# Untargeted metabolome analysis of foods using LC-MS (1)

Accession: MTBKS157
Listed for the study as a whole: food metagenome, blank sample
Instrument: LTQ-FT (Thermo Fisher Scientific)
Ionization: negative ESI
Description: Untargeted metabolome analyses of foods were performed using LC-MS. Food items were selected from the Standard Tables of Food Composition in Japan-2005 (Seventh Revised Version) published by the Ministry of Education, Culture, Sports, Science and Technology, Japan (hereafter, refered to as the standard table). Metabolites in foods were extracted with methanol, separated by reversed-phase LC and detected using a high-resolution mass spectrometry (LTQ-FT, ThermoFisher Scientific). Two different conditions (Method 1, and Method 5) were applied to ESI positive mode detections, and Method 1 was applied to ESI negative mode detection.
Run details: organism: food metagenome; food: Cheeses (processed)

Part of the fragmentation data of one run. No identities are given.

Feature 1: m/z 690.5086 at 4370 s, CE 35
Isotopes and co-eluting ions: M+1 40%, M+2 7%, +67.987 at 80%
mz,intensity
672.1202,39
654.3874,31
644.6758,30
629.4816,21
621.8661,25
480.2581,71
452.3759,141
439.2638,19
438.0877,30
435.9718,18
283.0545,145
281.1044,20
255.2138,999
227.2728,145

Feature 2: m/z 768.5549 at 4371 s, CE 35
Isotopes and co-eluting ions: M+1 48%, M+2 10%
mz,intensity
732.4327,75
729.0215,132
707.0104,70
663.8014,107
567.7460,58
515.9493,59
502.3229,179
480.4338,771
437.2936,60
418.2800,64
283.2987,999
281.2470,61
265.1172,82
255.2865,66

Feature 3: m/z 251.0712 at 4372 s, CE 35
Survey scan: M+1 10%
mz,intensity
251.0703,999
224.0269,23
223.1637,126
222.1257,50
209.1157,24
208.0730,82
207.0871,104
206.1631,15
194.9995,8
193.1628,8
181.1452,5
179.0194,12
149.0810,9
146.0414,6

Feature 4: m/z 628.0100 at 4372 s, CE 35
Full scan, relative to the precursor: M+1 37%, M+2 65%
mz,intensity
376.9938,999
375.1351,10
251.1861,17

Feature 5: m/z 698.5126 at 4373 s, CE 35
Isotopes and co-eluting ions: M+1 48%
mz,intensity
682.3889,18
668.1517,13
662.3808,13
651.9551,96
648.5677,17
624.1768,13
600.4556,15
446.0869,18
437.1650,15
436.4455,259
433.3702,12
281.2628,11
279.3318,999

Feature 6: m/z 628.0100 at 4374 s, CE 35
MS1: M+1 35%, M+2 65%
mz,intensity
376.9835,999

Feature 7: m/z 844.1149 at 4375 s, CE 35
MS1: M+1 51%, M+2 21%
mz,intensity
593.1401,999
591.1298,13

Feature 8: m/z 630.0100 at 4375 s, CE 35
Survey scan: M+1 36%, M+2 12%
mz,intensity
612.3776,17
379.0036,999
378.0466,375
377.0420,290
251.1612,24

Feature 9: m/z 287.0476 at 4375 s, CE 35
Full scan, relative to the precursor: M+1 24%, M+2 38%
mz,intensity
269.2031,54
251.1404,999
242.2570,19

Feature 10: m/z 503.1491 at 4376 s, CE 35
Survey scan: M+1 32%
mz,intensity
485.0543,115
468.2856,31
467.5213,44
459.3818,14
457.1026,75
446.1052,11
445.3830,34
440.9066,33
399.6693,31
305.3786,28
251.1772,999

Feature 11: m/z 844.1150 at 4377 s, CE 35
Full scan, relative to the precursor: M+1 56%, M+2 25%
mz,intensity
593.1407,999
591.1859,15

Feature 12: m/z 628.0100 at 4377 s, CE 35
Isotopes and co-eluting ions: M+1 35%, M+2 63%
mz,intensity
377.0108,999
251.1747,17

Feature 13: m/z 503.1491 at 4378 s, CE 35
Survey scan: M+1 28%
mz,intensity
484.9750,61
467.1696,13
465.3546,29
457.3800,40
429.9161,13
423.4652,13
389.7362,10
359.6754,15
356.2336,21
343.2003,15
311.0501,10
306.2485,27
271.3081,19
251.1584,999

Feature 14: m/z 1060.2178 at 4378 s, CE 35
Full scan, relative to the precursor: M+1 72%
mz,intensity
809.1458,999
807.3529,16

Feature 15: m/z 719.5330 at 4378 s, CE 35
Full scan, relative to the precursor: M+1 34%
mz,intensity
659.5910,999
468.2082,29
467.1553,42
449.0707,13
424.2136,11
283.2848,25
282.3514,41
281.2929,54
256.2870,16

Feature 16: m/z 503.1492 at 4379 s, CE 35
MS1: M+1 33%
mz,intensity
485.2863,27
484.1850,13
468.3145,13
457.2235,54
429.4500,19
413.3349,19
389.3615,10
371.2695,11
305.3413,20
251.1725,999

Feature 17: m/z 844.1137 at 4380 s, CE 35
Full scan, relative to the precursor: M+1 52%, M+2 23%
mz,intensity
593.1291,999
591.2154,15

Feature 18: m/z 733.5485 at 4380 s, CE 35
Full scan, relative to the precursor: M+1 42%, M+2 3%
mz,intensity
673.6797,999
645.5788,13
482.2066,16

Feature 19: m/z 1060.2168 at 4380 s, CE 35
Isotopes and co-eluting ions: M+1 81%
mz,intensity
809.2115,999

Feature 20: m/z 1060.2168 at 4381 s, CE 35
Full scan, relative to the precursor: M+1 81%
mz,intensity
810.2534,779
809.2347,999

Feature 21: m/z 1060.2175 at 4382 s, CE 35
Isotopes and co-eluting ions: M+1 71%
mz,intensity
809.1654,999

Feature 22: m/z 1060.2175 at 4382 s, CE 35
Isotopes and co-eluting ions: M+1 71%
mz,intensity
810.3177,655
809.2344,999

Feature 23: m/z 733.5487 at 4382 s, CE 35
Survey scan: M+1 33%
mz,intensity
673.6110,999
645.7307,18

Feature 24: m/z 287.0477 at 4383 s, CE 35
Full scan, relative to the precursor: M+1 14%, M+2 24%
mz,intensity
269.1987,39
251.1450,999
243.2064,12

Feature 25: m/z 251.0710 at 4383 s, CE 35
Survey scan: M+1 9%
mz,intensity
237.0975,49
225.0598,152
224.1241,859
223.0932,570
222.0344,41
210.1309,188
209.0831,644
208.1268,999
206.0458,41
196.2025,61
194.1646,107
181.0698,54
180.1589,234
149.0403,75

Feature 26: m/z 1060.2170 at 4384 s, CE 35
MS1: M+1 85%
mz,intensity
810.2308,719
809.2729,999

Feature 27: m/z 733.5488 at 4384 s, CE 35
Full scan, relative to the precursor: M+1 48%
mz,intensity
673.5889,999
646.4864,17
645.3485,20

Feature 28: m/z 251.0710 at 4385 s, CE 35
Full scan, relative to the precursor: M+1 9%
mz,intensity
225.1249,169
224.0772,999
223.0838,442
221.9699,82
210.1517,224
209.1785,601
208.0805,929
207.0563,168
196.0882,47
194.1157,68
181.9926,57
180.0414,160
150.0679,70
148.9432,78

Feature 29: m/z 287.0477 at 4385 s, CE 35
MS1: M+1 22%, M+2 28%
mz,intensity
269.1982,35
251.0996,999

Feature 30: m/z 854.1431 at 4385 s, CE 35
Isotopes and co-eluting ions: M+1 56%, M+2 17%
mz,intensity
810.2454,42
809.2609,999
808.6553,168
603.0685,845
559.2390,398
558.1784,444
557.1726,11

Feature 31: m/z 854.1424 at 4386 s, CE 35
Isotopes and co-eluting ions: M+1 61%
mz,intensity
810.1400,40
809.1879,999
807.5972,27
806.6646,10
603.0494,807
601.4888,11
559.1772,332
558.1425,422

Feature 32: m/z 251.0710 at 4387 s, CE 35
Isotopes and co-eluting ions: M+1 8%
mz,intensity
237.1585,44
235.2110,35
225.1766,202
224.1457,999
223.0648,509
222.0920,34
210.1487,224
209.1663,520
208.1778,880
207.2242,344
181.1517,51
180.0909,95
150.1165,52
149.1184,60

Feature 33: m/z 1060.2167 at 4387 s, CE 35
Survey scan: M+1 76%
mz,intensity
811.2129,387
810.2405,999
809.2452,318

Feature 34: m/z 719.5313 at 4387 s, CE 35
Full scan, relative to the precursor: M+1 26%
mz,intensity
701.3820,12
659.6172,999
623.2274,27
480.1767,20
468.1967,19
467.1743,77
449.2220,11
283.3292,20
281.2684,22
256.2974,12

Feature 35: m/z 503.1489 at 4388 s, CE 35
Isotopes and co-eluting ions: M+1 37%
mz,intensity
486.3494,160
485.4015,49
468.2942,298
467.3483,38
459.8997,33
458.6630,24
443.2626,50
441.3527,24
415.8494,51
313.0596,80
304.9294,68
279.3104,85
252.0919,944
251.1053,999

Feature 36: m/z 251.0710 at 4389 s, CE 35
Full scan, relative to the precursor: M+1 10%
mz,intensity
223.8035,56
223.1893,999
222.0901,493
209.0941,437
208.1184,635
207.0747,569
206.1244,46
192.8956,135
180.8313,38
178.9966,93
173.9964,79
146.0137,53

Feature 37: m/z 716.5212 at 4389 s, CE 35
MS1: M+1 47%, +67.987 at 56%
mz,intensity
698.2786,19
670.2791,18
647.8403,10
587.3307,14
480.2503,14
478.4905,26
464.1058,12
452.4005,125
434.4145,14
283.3029,31
281.3486,999
255.3092,422
253.2934,79
251.0544,11

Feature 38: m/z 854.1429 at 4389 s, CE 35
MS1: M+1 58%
mz,intensity
810.2945,42
809.1911,999
603.1637,762
601.1389,10
559.1540,400
558.1228,433

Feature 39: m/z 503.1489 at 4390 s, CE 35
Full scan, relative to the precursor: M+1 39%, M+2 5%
mz,intensity
486.3560,185
484.0552,84
468.2599,231
461.1107,35
460.2504,34
458.8010,135
457.5552,39
436.3692,46
429.5066,61
401.0886,29
354.8277,27
303.0590,58
252.1134,854
251.1495,999

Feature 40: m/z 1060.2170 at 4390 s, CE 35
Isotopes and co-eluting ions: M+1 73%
mz,intensity
811.2239,527
810.2632,999
809.2360,321

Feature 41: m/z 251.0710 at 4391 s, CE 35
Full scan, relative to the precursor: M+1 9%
mz,intensity
224.2057,74
223.1544,999
222.0067,469
209.1523,114
208.1084,459
207.1758,622
206.1786,108
195.1532,53
180.9335,43
180.0006,72
174.0669,40
153.9856,41
146.0001,85
130.0921,78

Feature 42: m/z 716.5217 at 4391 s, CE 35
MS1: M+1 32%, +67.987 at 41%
mz,intensity
698.3994,11
676.8990,22
670.3109,28
647.7182,14
478.4017,42
463.9685,15
459.9893,14
452.4782,115
434.2585,20
283.3552,28
281.8873,15
281.2701,999
255.3215,423
253.2186,67

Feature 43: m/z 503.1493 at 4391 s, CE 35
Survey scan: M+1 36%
mz,intensity
486.1125,86
468.1948,300
466.0360,90
459.7122,61
457.8116,75
448.5067,64
436.0281,77
435.3690,29
364.2720,49
363.0486,31
333.6763,29
252.1817,610
251.1662,999
191.1560,28

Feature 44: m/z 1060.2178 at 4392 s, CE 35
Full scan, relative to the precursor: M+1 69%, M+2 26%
mz,intensity
811.2328,429
810.2391,999
809.2592,313

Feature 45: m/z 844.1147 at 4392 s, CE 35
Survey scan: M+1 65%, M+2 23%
mz,intensity
594.1469,351
593.1644,999

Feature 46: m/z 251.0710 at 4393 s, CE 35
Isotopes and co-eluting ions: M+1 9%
mz,intensity
236.9896,83
233.1413,74
224.0531,185
223.2237,703
222.1606,724
221.0598,47
208.0766,934
207.1188,999
206.0784,180
192.9046,226
181.1662,109
179.0249,119
178.0037,73

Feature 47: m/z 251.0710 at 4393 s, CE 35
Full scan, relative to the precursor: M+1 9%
mz,intensity
236.1763,63
224.1996,289
223.1906,999
222.1211,372
210.2482,43
209.2017,268
208.1726,720
207.0979,747
206.0284,188
195.0121,91
193.0078,70
180.0995,41
179.2114,113
149.0486,162

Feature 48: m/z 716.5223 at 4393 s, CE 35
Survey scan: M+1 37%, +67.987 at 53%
mz,intensity
698.2084,15
648.5831,17
587.2796,11
478.3094,44
464.3312,12
452.3439,159
416.8179,12
283.3541,31
281.2574,999
255.2606,419
253.2644,74

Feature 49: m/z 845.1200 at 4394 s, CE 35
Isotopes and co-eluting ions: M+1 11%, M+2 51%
mz,intensity
594.1368,366
593.1456,999

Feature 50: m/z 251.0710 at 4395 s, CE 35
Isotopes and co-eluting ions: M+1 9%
mz,intensity
251.0701,999
249.1628,7
235.9908,11
224.1904,60
223.0618,121
222.1346,97
209.1557,57
208.0586,115
207.1644,104
206.2004,25
193.0399,12
181.1497,13
179.0970,13
148.9292,7

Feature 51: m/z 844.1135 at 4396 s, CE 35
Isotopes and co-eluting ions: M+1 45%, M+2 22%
mz,intensity
594.1383,313
593.1331,999

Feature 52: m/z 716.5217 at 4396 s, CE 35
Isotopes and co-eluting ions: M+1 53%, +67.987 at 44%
mz,intensity
699.5432,12
671.2178,15
480.4419,21
478.3755,30
453.2555,26
452.4103,150
434.4968,13
282.3493,160
281.2849,999
255.2896,440

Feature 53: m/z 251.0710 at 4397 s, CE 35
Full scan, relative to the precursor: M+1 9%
mz,intensity
224.0411,251
223.0643,999
221.9315,501
209.0976,243
208.1330,691
207.0802,748
206.1174,224
195.1541,41
193.0705,101
180.9859,74
180.0025,38
179.0129,80
169.0462,44
148.9216,93

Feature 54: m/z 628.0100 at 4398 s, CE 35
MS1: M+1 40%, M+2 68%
mz,intensity
377.0139,999
375.1230,10
251.1586,18

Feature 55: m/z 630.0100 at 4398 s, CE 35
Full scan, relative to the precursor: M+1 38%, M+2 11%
mz,intensity
378.9791,999
378.0217,337
377.0811,262
251.1820,12

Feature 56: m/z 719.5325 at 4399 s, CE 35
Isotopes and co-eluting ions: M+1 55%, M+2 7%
mz,intensity
684.1325,14
660.5335,19
659.5847,999
468.1569,32
467.1959,57
453.3311,19
450.1743,19
449.0680,14
283.3172,46
282.2794,66
281.3141,36
257.2755,16

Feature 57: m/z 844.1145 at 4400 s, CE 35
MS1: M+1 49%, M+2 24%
mz,intensity
593.1305,999
591.2592,13

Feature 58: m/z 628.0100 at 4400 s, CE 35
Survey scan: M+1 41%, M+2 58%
mz,intensity
377.0308,999
375.0906,11
251.0957,18

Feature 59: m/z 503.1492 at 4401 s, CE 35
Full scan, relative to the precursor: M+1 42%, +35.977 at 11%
mz,intensity
485.4924,38
484.2622,19
468.3026,20
467.5252,40
457.2627,36
448.3308,15
445.8264,20
423.1729,19
412.4472,13
411.1786,28
375.4088,18
306.3423,58
251.1726,999

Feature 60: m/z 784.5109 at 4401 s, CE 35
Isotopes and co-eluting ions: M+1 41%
mz,intensity
748.0479,14
716.4418,33
698.1013,14
697.4792,999
696.4821,54
496.3002,13
454.1400,33
437.4453,15
419.2941,41
417.3616,155
415.2776,38
281.3336,62
279.2572,47

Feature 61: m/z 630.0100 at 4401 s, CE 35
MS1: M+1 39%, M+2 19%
mz,intensity
612.3932,17
379.0295,999
378.1235,340
377.0473,268
251.1174,12

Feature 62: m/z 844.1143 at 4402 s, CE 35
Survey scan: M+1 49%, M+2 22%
mz,intensity
593.1144,999
591.2822,16

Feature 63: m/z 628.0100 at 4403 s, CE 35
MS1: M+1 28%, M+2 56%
mz,intensity
376.9863,999
251.2376,21

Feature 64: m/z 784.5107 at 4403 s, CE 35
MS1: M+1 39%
mz,intensity
716.4826,35
697.4467,999
454.2933,23
435.2888,41
419.8513,10
419.0034,36
417.3405,163
415.2998,67
391.2564,14
283.3309,13
281.3425,74
279.1839,57

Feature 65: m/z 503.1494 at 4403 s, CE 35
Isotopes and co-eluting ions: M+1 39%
mz,intensity
485.2641,52
469.0149,28
467.8687,47
465.1093,13
458.4201,29
457.2005,58
435.1011,13
429.3732,13
414.1221,11
411.1965,10
386.8884,11
306.3251,15
251.1475,999
241.1687,11

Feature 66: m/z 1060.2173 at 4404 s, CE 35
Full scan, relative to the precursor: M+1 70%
mz,intensity
809.2037,999

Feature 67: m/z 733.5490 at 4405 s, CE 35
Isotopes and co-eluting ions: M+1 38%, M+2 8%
mz,intensity
673.6749,999
646.4006,11

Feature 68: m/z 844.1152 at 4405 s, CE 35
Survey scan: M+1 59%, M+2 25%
mz,intensity
593.1261,999
591.0919,12

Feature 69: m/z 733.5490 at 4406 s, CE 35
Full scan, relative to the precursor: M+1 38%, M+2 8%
mz,intensity
698.2325,12
674.6644,497
673.5630,999
483.3270,15
482.2701,36
446.1254,11

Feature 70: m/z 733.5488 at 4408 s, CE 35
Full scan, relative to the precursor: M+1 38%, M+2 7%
mz,intensity
674.6219,12
673.6537,999
645.4062,25

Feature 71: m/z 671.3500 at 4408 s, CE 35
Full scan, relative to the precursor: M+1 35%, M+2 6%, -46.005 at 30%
mz,intensity
643.4453,11
625.2658,999
610.8425,19
415.3077,16
397.2540,98
255.3057,24

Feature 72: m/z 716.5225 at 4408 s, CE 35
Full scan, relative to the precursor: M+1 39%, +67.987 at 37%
mz,intensity
651.7482,11
480.5447,17
478.3331,25
460.0972,10
453.3757,43
452.4349,116
434.4215,12
282.3494,192
281.2913,999
255.2838,474
253.2244,86

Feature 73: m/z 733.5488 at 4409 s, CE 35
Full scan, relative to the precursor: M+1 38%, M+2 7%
mz,intensity
674.6595,563
673.5764,999
483.2132,10
482.1963,28

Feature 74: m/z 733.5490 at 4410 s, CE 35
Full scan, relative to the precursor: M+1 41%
mz,intensity
673.5764,999
646.4897,13
645.4449,24

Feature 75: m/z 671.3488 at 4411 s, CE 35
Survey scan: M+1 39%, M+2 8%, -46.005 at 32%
mz,intensity
625.2676,999
415.3278,21
397.1484,49

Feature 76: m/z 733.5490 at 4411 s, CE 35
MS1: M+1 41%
mz,intensity
698.2682,16
674.6371,495
673.6296,999
482.1353,12
446.1133,13

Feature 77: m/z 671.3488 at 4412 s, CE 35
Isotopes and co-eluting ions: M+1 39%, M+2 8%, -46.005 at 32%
mz,intensity
654.2744,13
653.4514,12
626.2312,999
625.2750,393
612.7053,10
419.3196,10
416.2380,44
398.3652,34
397.2253,37
391.3950,25

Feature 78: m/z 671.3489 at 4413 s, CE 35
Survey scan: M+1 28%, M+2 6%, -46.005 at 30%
mz,intensity
625.2067,999
416.8798,10
415.1884,35
397.2266,55

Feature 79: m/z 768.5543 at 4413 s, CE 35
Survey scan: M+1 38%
mz,intensity
750.2191,65
733.2862,52
732.3567,101
699.7039,89
664.5010,55
663.4229,64
480.5484,265
479.9426,98
462.4074,76
396.2599,76
315.1662,61
283.3087,999
281.1801,69
279.2850,52

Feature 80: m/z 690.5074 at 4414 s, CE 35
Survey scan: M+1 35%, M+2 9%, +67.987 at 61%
mz,intensity
672.3397,190
658.9257,140
653.1355,195
652.4317,319
641.1819,115
561.4700,116
480.5211,406
479.8476,236
457.0092,205
452.2581,800
441.5316,136
438.0272,562
434.3903,164
283.3091,999

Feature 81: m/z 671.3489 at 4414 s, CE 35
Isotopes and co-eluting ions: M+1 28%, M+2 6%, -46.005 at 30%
mz,intensity
632.4324,18
626.2661,999
625.3088,221
419.0460,13
416.2325,19
415.3728,28
398.2072,10
397.1916,21

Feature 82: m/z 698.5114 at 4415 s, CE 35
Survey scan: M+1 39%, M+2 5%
mz,intensity
652.1163,14
647.8483,13
630.0784,14
608.3187,12
550.5855,15
477.2255,13
436.3577,330
418.4815,55
415.5006,15
281.2935,21
279.2048,999

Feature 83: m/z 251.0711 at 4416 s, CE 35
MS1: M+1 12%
mz,intensity
224.1543,142
223.1603,999
222.0841,624
209.2531,165
208.1573,520
207.2519,998
206.1283,243
195.1835,134
193.1954,221
148.9802,59

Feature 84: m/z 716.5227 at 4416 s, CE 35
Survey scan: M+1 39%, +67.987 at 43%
mz,intensity
625.4852,10
480.3651,19
478.3901,34
460.3507,11
452.3981,124
434.2297,12
398.3805,12
281.2770,999
255.2302,372
253.2664,87

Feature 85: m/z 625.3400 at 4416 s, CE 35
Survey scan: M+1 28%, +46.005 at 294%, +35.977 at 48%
mz,intensity
606.9065,31
581.6439,22
527.1656,11
415.2868,264
397.2646,999
375.0869,48
323.2089,15
305.2539,61
253.1966,45
249.3082,21
235.2420,20
227.0382,21
221.2340,13

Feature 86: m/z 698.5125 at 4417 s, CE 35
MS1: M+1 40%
mz,intensity
680.6616,10
648.0566,20
580.4216,25
485.7074,14
444.5211,13
436.3246,280
418.4203,47
415.1249,23
279.2617,999

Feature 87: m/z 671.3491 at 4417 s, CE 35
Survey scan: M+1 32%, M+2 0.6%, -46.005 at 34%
mz,intensity
653.8695,21
635.5219,15
629.5541,15
626.8651,16
626.1924,999
625.2615,292
526.5573,13
419.8290,31
416.4288,18
409.0978,14
398.3247,66
391.1285,15
389.3520,17
311.3533,12

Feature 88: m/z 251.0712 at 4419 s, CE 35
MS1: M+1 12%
mz,intensity
233.2514,66
224.0834,106
223.0744,713
222.1220,422
211.2418,56
209.0713,108
208.0088,278
207.0995,999
195.2105,50
194.1639,113
193.0813,108
181.0167,162
179.1061,62
148.8881,240

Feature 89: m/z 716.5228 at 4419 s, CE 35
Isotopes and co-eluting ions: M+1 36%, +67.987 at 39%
mz,intensity
698.4402,15
670.1443,11
626.1852,14
625.1110,14
480.4100,24
478.2822,35
460.5178,19
452.3836,141
415.1065,12
397.1723,17
283.1633,35
281.2781,999
255.2092,480
253.2563,80

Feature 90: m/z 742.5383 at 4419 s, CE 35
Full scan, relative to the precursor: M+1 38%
mz,intensity
478.4395,133
460.3824,20
281.3354,999
279.3063,77

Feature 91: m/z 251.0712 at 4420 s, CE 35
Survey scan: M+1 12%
mz,intensity
233.0772,53
224.1149,175
223.0661,999
222.0229,509
221.2241,82
210.2475,44
209.1113,180
208.1186,773
206.9981,732
195.0088,108
194.0200,41
179.1165,142
173.9539,53
150.0220,44
